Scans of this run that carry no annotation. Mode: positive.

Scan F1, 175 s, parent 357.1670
mz,intensity
84.032,17
86.048,22
95.998,87
120.040,100
122.019,8
131.010,12
136.038,10
146.024,78
147.027,11
150.056,11
154.088,17
166.054,34
176.040,11
176.075,9
178.054,11
187.069,8
190.057,14
192.035,10
197.100,17
198.119,8
202.059,9
244.075,9
286.132,9
314.126,8
338.125,10
340.143,9
355.153,39
357.169,73

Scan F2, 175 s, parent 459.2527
mz,intensity
70.012,17
80.984,5
86.047,5
98.014,10
110.026,8
120.040,6
126.015,11
136.037,6
163.006,6
169.101,31
170.104,6
178.055,6
186.084,5
190.058,9
195.060,5
195.084,7
197.100,21
204.075,4
263.118,100
264.122,20
286.089,4
298.091,5
360.180,70
361.181,20
456.161,9
456.197,13
456.233,11
457.192,21

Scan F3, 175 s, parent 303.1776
mz,intensity
86.048,32
105.025,36
116.028,37
119.044,57
131.046,74
137.022,36
146.060,67
155.051,30
158.083,47
160.041,34
164.071,30
169.068,35
174.059,29
176.039,27
183.086,26
188.040,48
192.073,100
202.059,34
211.120,63
216.075,36
231.161,41
242.092,31
243.091,26
244.074,31
258.090,29
286.089,28
301.104,27
301.139,74

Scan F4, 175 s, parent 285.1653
mz,intensity
105.025,31
126.088,33
134.022,24
140.107,68
146.024,27
148.038,27
149.071,24
150.056,35
159.059,26
160.041,35
172.044,25
174.058,24
183.088,31
188.041,23
195.063,36
198.064,25
205.021,24
212.080,27
214.060,24
226.061,51
228.078,24
240.079,32
242.095,26
256.075,32
267.095,26
268.102,73
283.091,45
283.125,100

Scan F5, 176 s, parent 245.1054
mz,intensity
108.000,52
120.040,100
122.020,57
136.037,38
146.024,57
154.039,81
158.060,44
159.034,48
160.043,85
162.058,33
172.077,51
174.061,44
184.044,38
186.063,31
187.064,33
188.041,71
188.077,32
200.040,34
200.076,56
202.058,93
216.075,42
218.091,30
228.076,37
229.048,68
230.055,34
243.091,42
243.126,44
245.107,68

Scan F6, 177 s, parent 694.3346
mz,intensity
86.048,12
110.028,93
155.058,70
156.042,60
159.058,100
160.061,11
163.005,12
240.074,12
279.101,7
296.133,11
324.130,14
325.117,10
341.161,15
342.142,13
353.168,8
354.157,7
539.257,6
540.246,8
648.324,5
649.311,11
650.308,6
676.318,8
677.315,11
691.260,14
691.349,21
692.280,17
692.353,18
694.335,77

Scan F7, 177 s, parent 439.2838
mz,intensity
70.012,21
80.984,8
86.048,22
98.014,11
110.028,10
120.040,26
126.015,7
136.038,14
150.058,8
155.121,9
166.064,11
167.121,9
176.039,8
178.056,9
183.119,25
188.041,8
190.058,8
195.084,10
204.077,8
211.117,25
229.130,100
230.134,15
231.092,8
326.192,62
327.194,12
436.175,8
437.171,24
437.200,25

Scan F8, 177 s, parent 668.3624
mz,intensity
70.012,10
110.028,23
120.039,10
136.038,9
159.059,11
163.004,13
167.051,9
184.076,17
195.049,8
197.100,9
201.095,11
212.076,86
213.081,11
229.130,100
230.132,13
244.108,11
257.104,11
258.087,22
279.121,9
309.128,10
326.155,15
343.183,12
407.158,17
440.243,46
441.243,9
665.288,27
666.262,41
666.338,34

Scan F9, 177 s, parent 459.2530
mz,intensity
70.013,24
86.048,17
95.999,13
98.014,9
100.067,16
110.028,17
120.039,11
126.015,11
137.023,12
138.053,8
163.006,34
169.102,29
178.055,11
190.056,9
195.061,14
195.082,9
197.100,33
202.058,9
204.074,11
210.097,8
263.118,100
264.121,17
268.075,9
286.090,11
360.179,83
361.182,23
456.198,26
457.198,44

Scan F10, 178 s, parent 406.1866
mz,intensity
80.984,22
86.048,29
98.051,14
120.039,41
136.038,100
139.046,11
147.056,16
149.035,17
150.056,27
152.072,24
164.038,14
176.039,13
176.076,12
177.023,16
178.055,12
188.042,14
190.060,15
202.058,20
210.094,12
217.081,13
231.100,26
246.091,12
247.086,32
261.134,12
261.175,13
404.161,60
404.194,54
404.246,18

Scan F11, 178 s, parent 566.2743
mz,intensity
110.028,86
111.032,5
130.026,4
132.042,4
155.058,33
156.042,95
157.046,6
159.058,100
160.061,12
170.028,4
187.056,7
197.100,9
279.105,4
296.134,7
324.130,8
325.116,11
341.158,4
342.143,12
520.264,14
521.267,4
548.260,6
566.273,36

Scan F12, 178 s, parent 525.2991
mz,intensity
86.048,28
95.998,4
110.028,100
111.031,7
120.040,6
138.028,5
156.043,8
158.084,16
166.028,6
172.102,5
181.077,5
186.083,4
209.077,15
214.081,5
223.128,5
227.089,96
228.092,13
234.103,4
251.128,6
334.096,4
340.184,6
436.248,10
522.175,8
522.216,11
522.277,6
523.214,10
523.284,6
525.297,31

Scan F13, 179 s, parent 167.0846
mz,intensity
80.994,4
83.011,4
91.007,4
94.017,4
95.010,5
97.030,7
103.010,3
109.010,13
109.033,31
110.017,6
111.013,8
111.049,3
120.039,4
123.016,5
123.050,5
124.024,11
125.031,8
133.014,10
136.035,4
137.033,100
138.041,66
139.003,5
139.047,8
148.041,11
151.051,9
152.059,31
165.069,4
167.085,16

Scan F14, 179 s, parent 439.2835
mz,intensity
70.013,30
80.984,21
86.048,24
110.027,15
120.041,28
126.015,12
126.088,11
136.037,14
150.056,12
155.120,22
167.122,16
178.056,11
183.120,42
190.056,17
195.083,10
202.059,11
211.118,41
212.120,11
229.131,100
230.134,11
260.106,11
326.192,62
327.195,12
420.139,10
422.151,13
436.175,20
437.167,43
437.200,46

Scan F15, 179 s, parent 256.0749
mz,intensity
80.983,29
108.001,23
160.044,22
174.056,21
182.065,15
184.044,22
187.070,17
188.039,15
197.054,27
198.065,19
199.035,15
199.068,15
200.078,16
210.064,23
211.066,14
212.044,16
212.076,22
213.055,19
214.096,15
226.061,14
228.042,18
228.076,20
238.065,35
240.079,39
241.052,15
254.098,28
254.133,27
256.076,100

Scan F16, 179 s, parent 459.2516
mz,intensity
70.013,33
86.048,29
98.051,24
110.029,29
120.041,33
137.022,32
156.069,38
163.006,32
169.101,38
184.103,24
190.058,23
195.059,31
197.099,28
204.075,23
216.076,26
256.078,23
258.090,34
260.070,25
260.108,27
262.087,27
263.118,82
263.154,54
286.094,24
300.103,23
360.179,41
442.150,25
456.196,71
457.195,100

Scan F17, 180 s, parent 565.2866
mz,intensity
86.048,5
110.028,94
111.031,6
130.027,4
132.042,4
155.058,40
156.042,78
157.045,4
159.058,100
160.061,11
170.028,4
181.138,4
187.057,8
197.101,10
279.106,5
296.133,8
324.131,8
325.116,8
341.160,4
342.142,10
411.195,4
520.264,16
521.269,7
548.258,6
562.222,6
563.258,7
563.350,4
565.286,33

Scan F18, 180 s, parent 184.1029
mz,intensity
81.020,15
86.012,14
94.018,13
97.019,13
108.003,14
108.036,13
110.016,21
112.003,20
115.011,25
124.036,21
125.005,13
125.999,19
138.054,16
139.026,13
140.013,22
141.020,100
142.020,19
154.030,39
155.033,17
156.039,21
157.019,17
159.034,23
159.064,15
168.038,26
169.021,52
172.067,13
182.028,15
182.058,25

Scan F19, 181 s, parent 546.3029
mz,intensity
70.012,1
84.032,2
86.048,3
95.999,1
110.028,2
120.040,2
147.010,4
149.026,1
163.005,2
177.025,1
195.059,7
211.117,1
235.119,1
249.111,1
251.118,1
263.117,1
295.149,2
313.165,5
314.164,1
366.230,31
367.234,7
371.067,1
384.243,22
385.246,5
543.210,3
543.255,4
544.215,7
546.304,100

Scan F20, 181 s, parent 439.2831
mz,intensity
70.013,22
80.984,8
86.048,23
110.028,10
116.029,18
120.040,15
126.088,18
136.038,15
137.021,9
167.122,7
183.119,100
184.121,8
188.040,8
188.075,7
190.057,9
204.072,7
211.118,100
212.120,9
218.059,8
229.130,61
258.092,8
324.216,9
326.193,31
366.127,7
436.172,8
436.225,9
437.170,31
439.280,10

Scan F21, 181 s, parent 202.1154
mz,intensity
115.012,81
117.028,66
122.020,89
132.042,63
133.014,36
133.038,40
141.033,51
144.023,43
144.043,36
145.028,64
146.025,63
147.032,84
158.048,60
159.032,70
159.057,80
160.041,62
161.050,100
162.033,50
162.057,51
163.041,62
172.044,62
174.061,38
176.075,40
177.071,60
178.056,64
187.059,50
190.033,49
200.043,38

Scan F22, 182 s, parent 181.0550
mz,intensity
83.000,28
91.007,5
96.982,6
111.001,68
121.035,4
122.043,3
135.005,4
135.054,5
136.062,5
139.002,100
139.038,19
140.006,5
163.042,5
181.055,59

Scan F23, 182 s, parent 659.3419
mz,intensity
70.013,5
86.049,4
120.040,16
141.065,21
163.005,4
169.065,35
170.068,4
199.080,15
217.108,8
227.079,34
228.080,5
229.093,11
245.103,9
247.106,8
298.136,6
316.150,12
326.154,6
344.168,100
345.171,13
374.158,5
413.211,4
491.246,13
492.249,4
588.303,4
656.288,7
657.277,8
657.316,9
659.342,33

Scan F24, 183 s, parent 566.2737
mz,intensity
86.047,5
110.028,89
111.031,6
120.040,6
136.038,5
155.058,35
156.043,88
157.046,7
159.058,100
160.061,9
163.005,5
181.140,9
187.056,6
197.100,10
198.096,6
279.105,5
296.132,7
324.130,9
325.116,7
342.143,16
520.263,17
548.260,8
563.245,11
563.330,6
564.218,15
564.268,12
564.338,16
566.273,47

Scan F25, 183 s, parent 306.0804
mz,intensity
80.984,9
95.999,27
120.040,10
122.020,9
136.037,8
137.022,10
144.045,8
148.041,10
160.042,12
162.022,8
162.058,8
173.050,10
176.074,7
177.070,8
188.043,16
202.060,11
216.075,7
232.110,8
233.044,100
234.049,23
244.076,9
260.072,7
260.108,8
286.088,8
286.127,8
304.098,12
304.134,18
304.171,9

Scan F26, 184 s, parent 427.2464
mz,intensity
70.012,10
83.996,7
86.048,100
120.040,12
136.037,8
154.088,19
163.006,8
166.057,10
183.119,22
188.042,7
190.056,8
195.058,10
197.100,66
198.104,9
203.112,19
211.117,11
216.096,16
225.099,12
231.147,8
232.074,8
267.128,13
313.142,8
328.208,17
408.136,8
424.169,11
424.206,8
425.165,33
425.200,28

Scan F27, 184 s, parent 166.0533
mz,intensity
79.999,4
94.018,4
104.005,9
105.013,10
109.009,34
110.015,5
120.039,3
121.036,3
122.020,5
123.004,8
123.026,3
124.035,21
133.013,61
134.017,5
137.033,5
140.033,4
147.033,3
148.040,100
149.043,7
151.027,7
152.059,6
166.054,28

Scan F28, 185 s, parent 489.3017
mz,intensity
70.013,11
80.984,3
86.048,9
110.026,4
120.040,5
136.038,4
137.024,4
141.028,7
152.072,48
153.076,6
163.006,4
166.058,3
180.072,36
181.073,5
181.104,4
183.121,6
189.024,4
195.057,4
209.102,14
227.114,4
233.139,5
235.121,5
344.218,6
390.228,8
391.230,4
486.206,9
487.208,14
489.302,100

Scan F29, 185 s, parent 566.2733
mz,intensity
86.048,16
110.028,100
120.039,9
136.038,8
155.058,33
156.042,92
159.058,94
160.060,11
181.138,16
187.056,8
192.073,9
197.100,14
211.121,8
215.114,10
225.098,7
227.089,7
229.130,22
243.115,8
324.131,10
325.115,13
342.143,9
520.264,17
548.263,10
563.233,22
563.260,20
564.252,31
564.339,23
566.271,57

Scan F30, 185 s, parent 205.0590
mz,intensity
80.983,21
103.010,18
108.985,27
120.040,23
123.016,39
130.026,27
132.040,19
133.014,32
134.021,30
136.038,16
146.025,22
147.033,20
147.056,20
148.040,100
158.026,65
159.057,20
160.042,45
161.039,38
162.057,25
176.038,31
176.075,15
177.072,15
178.055,45
186.024,15
187.056,16
188.042,18
203.126,16
205.061,21

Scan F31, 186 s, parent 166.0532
mz,intensity
80.000,5
81.007,4
94.018,5
104.006,7
105.013,6
109.009,23
110.017,7
120.007,3
120.040,4
121.035,4
122.020,3
123.005,4
123.026,5
124.036,17
133.014,48
134.019,7
147.032,7
148.040,100
149.044,5
151.029,5
164.072,5
166.054,28

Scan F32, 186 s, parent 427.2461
mz,intensity
86.048,100
98.050,12
120.040,11
137.021,10
150.021,11
154.088,13
157.099,24
166.060,9
185.097,24
188.042,10
197.100,53
199.152,9
202.059,11
203.112,20
204.074,9
211.116,10
214.056,9
216.095,12
231.089,11
235.120,13
267.128,37
281.133,16
282.134,11
313.138,29
424.167,11
424.207,12
425.167,42
425.200,32

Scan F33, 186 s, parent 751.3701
mz,intensity
86.047,10
110.027,10
120.039,13
136.038,19
163.005,10
166.054,32
169.101,15
197.099,28
209.066,15
233.105,26
244.104,12
261.103,57
263.118,70
326.156,54
360.180,33
361.178,10
374.156,9
383.216,25
392.173,18
461.232,20
489.229,90
490.232,25
588.304,14
748.321,32
748.374,37
749.317,34
749.348,36
751.371,100

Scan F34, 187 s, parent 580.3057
mz,intensity
86.048,26
110.028,21
120.039,14
155.083,12
156.043,12
159.058,14
163.006,8
170.060,22
183.083,48
190.057,8
197.100,100
198.103,13
211.081,23
225.099,65
226.099,10
227.091,9
228.110,34
231.087,12
296.180,12
339.154,15
407.219,48
408.225,11
452.243,60
453.244,15
563.279,13
577.229,18
577.257,20
578.237,34

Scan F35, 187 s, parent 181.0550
mz,intensity
83.000,15
91.008,14
96.984,7
97.031,8
109.032,10
111.001,45
111.048,22
115.011,8
121.034,14
122.021,15
122.041,11
124.036,9
125.031,12
135.055,8
137.035,11
138.041,100
139.001,86
139.048,53
141.020,22
146.025,10
150.056,14
154.034,10
156.046,7
162.058,7
164.072,17
169.020,10
179.121,7
181.055,56

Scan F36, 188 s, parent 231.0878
mz,intensity
121.035,38
122.039,5
144.042,4
146.024,4
148.038,5
150.055,4
160.044,4
162.022,5
162.058,4
172.045,7
174.037,4
174.061,5
186.061,6
187.064,7
188.075,5
189.053,5
190.034,4
199.059,15
200.061,4
201.031,4
213.073,5
214.059,4
215.056,100
216.062,45
217.064,5
229.076,5
229.112,4
231.088,57

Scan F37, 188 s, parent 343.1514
mz,intensity
80.983,10
95.998,65
120.040,74
131.010,9
136.037,10
137.022,15
146.024,100
148.039,11
160.042,12
164.039,10
166.054,19
182.088,11
184.066,46
188.041,13
190.055,10
204.074,9
206.055,10
214.058,11
216.077,9
228.076,10
230.056,9
282.092,10
296.113,10
324.109,15
326.124,10
341.141,34
341.170,29
343.154,59

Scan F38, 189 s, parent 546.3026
mz,intensity
80.984,8
86.047,16
98.052,7
110.028,12
120.039,17
136.039,11
147.007,11
163.006,12
177.025,7
183.119,6
190.062,10
197.101,6
204.075,6
207.088,8
223.088,13
230.095,6
231.088,10
263.116,6
313.163,17
366.230,23
367.237,7
384.241,32
385.249,8
386.259,7
543.230,21
543.276,16
544.217,31
546.304,100

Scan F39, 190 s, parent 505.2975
mz,intensity
70.012,8
80.984,3
83.000,3
86.048,2
95.998,3
120.039,1
125.032,2
141.029,7
152.072,48
153.075,4
180.071,32
181.075,5
181.103,2
183.118,6
209.101,11
211.117,4
231.147,1
247.123,2
328.207,3
360.215,4
395.182,2
406.224,13
407.226,3
502.222,2
503.213,4
503.273,2
503.313,1
505.297,100

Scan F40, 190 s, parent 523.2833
mz,intensity
86.048,28
98.051,7
110.029,100
111.030,7
120.039,41
121.044,10
136.037,7
152.071,9
156.067,9
163.006,9
165.069,10
197.100,6
209.076,13
227.089,73
228.092,6
233.140,8
235.119,10
261.101,7
406.236,7
407.221,7
408.206,7
434.230,10
520.196,14
520.232,12
520.309,14
521.227,18
521.291,16
523.280,27

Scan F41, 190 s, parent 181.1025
mz,intensity
80.984,12
91.007,8
94.019,11
95.012,14
105.024,9
109.035,11
111.049,23
120.038,10
121.036,12
122.019,9
122.040,8
123.024,11
124.032,6
125.030,17
134.059,8
135.056,7
136.063,14
137.034,25
138.041,100
139.048,45
140.032,13
152.061,9
154.030,8
162.058,14
163.057,7
164.068,8
179.093,7
181.104,14

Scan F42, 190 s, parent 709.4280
mz,intensity
86.048,10
110.028,13
120.040,11
136.038,10
183.119,79
184.078,37
184.122,11
211.118,100
241.106,20
269.104,36
309.138,13
310.195,35
343.185,22
367.222,34
368.181,34
382.194,10
387.216,11
400.208,11
499.281,17
550.334,26
578.323,22
579.333,10
691.414,10
706.284,29
706.353,33
707.289,41
707.343,39
709.428,80

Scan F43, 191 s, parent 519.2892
mz,intensity
80.984,5
83.996,6
86.049,10
101.026,6
110.028,26
120.040,100
121.042,9
136.037,5
152.071,24
156.041,9
163.004,6
165.069,14
180.071,26
197.098,9
209.102,7
227.090,13
233.141,11
243.112,7
249.103,5
261.103,28
276.114,18
277.099,10
278.127,5
407.220,9
408.205,12
516.220,18
517.199,22
517.234,19

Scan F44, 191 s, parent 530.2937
mz,intensity
70.013,11
86.049,4
98.050,3
110.028,4
120.040,14
127.047,38
136.036,4
137.021,3
154.087,4
155.047,50
156.048,8
163.005,7
171.117,5
177.024,5
183.118,5
214.081,8
217.109,3
218.093,3
229.130,100
230.134,13
245.105,4
246.094,7
274.137,5
284.122,6
302.131,6
514.203,3
527.235,9
528.221,15

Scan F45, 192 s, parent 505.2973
mz,intensity
70.013,9
80.983,5
86.048,7
95.999,4
120.040,6
136.038,6
141.028,4
149.072,6
150.056,5
152.072,49
153.075,5
163.005,6
180.071,38
181.073,4
183.119,8
188.041,4
209.102,8
211.118,5
328.209,4
345.157,4
360.216,6
395.180,6
406.223,12
502.191,12
502.243,9
503.203,14
503.239,10
505.297,100

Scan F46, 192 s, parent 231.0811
mz,intensity
118.024,16
121.035,34
146.024,19
148.037,19
157.032,16
160.042,53
161.031,21
162.023,17
172.043,17
173.030,26
173.050,25
174.035,16
174.058,31
175.042,23
176.040,16
186.062,41
187.067,26
188.053,34
189.058,22
195.053,18
201.027,22
214.061,24
215.056,66
215.091,22
216.055,47
229.078,17
229.111,26
231.079,100

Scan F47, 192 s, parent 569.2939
mz,intensity
70.013,10
80.983,7
86.048,9
95.999,6
110.027,10
120.039,14
136.037,11
150.056,6
152.072,39
156.043,8
180.070,20
183.119,9
211.117,8
216.095,34
233.104,7
259.085,7
260.103,6
263.123,7
270.091,6
328.207,12
341.156,7
360.180,10
456.208,12
457.218,6
566.244,21
567.225,24
567.275,26
569.294,100

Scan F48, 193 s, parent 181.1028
mz,intensity
72.028,4
95.012,4
105.026,3
109.033,11
111.012,8
111.047,8
119.020,4
120.039,5
121.035,4
122.018,3
123.016,12
123.050,4
124.024,4
125.030,5
135.023,3
135.052,4
137.033,100
138.041,38
139.049,41
140.053,3
150.015,4
151.053,26
152.060,49
153.063,6
166.077,4
179.060,5
181.103,18

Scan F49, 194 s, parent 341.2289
mz,intensity
80.000,20
103.009,5
109.058,9
120.040,44
131.011,6
136.036,5
137.023,5
146.024,33
153.066,4
154.088,100
155.091,13
160.042,6
166.054,14
171.118,28
181.066,5
184.066,10
188.042,6
190.058,4
192.038,4
202.061,6
216.076,5
254.062,5
267.101,4
282.093,6
296.111,6
326.124,4
339.123,11
339.159,16

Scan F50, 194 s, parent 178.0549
mz,intensity
92.003,13
103.009,16
106.021,16
111.012,14
120.003,25
120.040,36
121.012,23
122.020,27
123.017,14
126.987,38
132.042,19
133.014,41
134.021,67
134.061,14
137.034,62
138.042,31
139.050,30
148.040,44
149.012,74
150.057,40
151.051,24
152.057,28
158.063,17
160.041,21
163.030,20
176.039,23
176.076,42
178.056,100

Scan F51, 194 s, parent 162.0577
mz,intensity
79.002,9
91.006,9
92.995,9
93.022,6
95.001,6
105.012,9
106.021,18
107.029,6
108.039,5
115.010,5
117.014,11
118.021,19
119.020,11
120.003,5
120.039,62
121.045,7
131.022,8
132.030,10
133.039,26
134.021,7
136.035,5
143.034,6
144.046,8
146.026,10
146.048,9
147.032,5
160.052,39
162.058,100

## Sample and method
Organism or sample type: Paenibacillus peoriae
Acquired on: impact HD
Preparation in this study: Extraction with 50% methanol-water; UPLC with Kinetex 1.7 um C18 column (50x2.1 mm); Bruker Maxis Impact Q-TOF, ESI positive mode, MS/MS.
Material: ground coffee culture extract
Time: day 0
Extract: 50% methanol in water
Study: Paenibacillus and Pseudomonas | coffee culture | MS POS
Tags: Coffee, Microbial culture
Accession: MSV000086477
